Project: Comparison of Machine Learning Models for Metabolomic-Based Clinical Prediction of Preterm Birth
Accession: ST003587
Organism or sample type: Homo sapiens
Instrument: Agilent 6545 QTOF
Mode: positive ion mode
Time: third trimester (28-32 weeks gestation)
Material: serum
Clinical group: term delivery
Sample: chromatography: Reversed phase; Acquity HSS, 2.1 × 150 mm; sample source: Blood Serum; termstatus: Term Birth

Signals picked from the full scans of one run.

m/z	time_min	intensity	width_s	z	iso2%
101.964	14.76	7.0e2	16	-	-
163.965	14.76	5.1e2	28	-	-
162.945	14.76	4.1e2	9	-	-
114.956	14.76	2.0e3	11	-	-
203.971	14.76	1.6e3	10	-	-
142.991	14.76	1.0e3	14	-	-
116.952	14.76	6.9e2	11	-	-
286.906	14.76	6.8e2	12	-	-
92.948	14.76	6.5e2	12	-	-
102.956	14.76	6.4e2	15	-	-
188.979	14.76	6.3e2	16	-	-
156.990	14.76	3.9e2	7	-	-
111.020	14.77	1.1e3	12	-	-
174.956	14.77	8.9e2	10	-	-
135.926	14.77	6.6e2	8	-	-
140.995	14.77	2.6e3	15	-	-
100.956	14.77	1.9e3	12	-	-
91.008	14.77	1.3e3	8	-	-
70.991	14.77	5.0e2	7	-	-
281.247	14.82	1.4e3	10	1	-
317.268	14.82	9.5e2	10	-	-
299.257	14.82	9.7e2	9	-	-
123.080	14.84	3.9e2	4	-	-
597.507	14.89	4.2e2	9	-	-
614.534	14.91	5.8e2	13	-	-
619.489	14.92	2.1e3	11	1	-
653.427	14.92	1.4e3	12	1	34
98.961	15.05	1.6e3	2	-	-
145.954	15.05	1.6e3	2	-	-
118.967	15.05	7.9e2	2	-	-
111.020	15.05	6.1e2	3	-	-
365.135	15.05	4.9e2	2	-	-
943.987	15.77	4.2e2	57	-	-
943.988	16.68	3.9e2	63	-	-
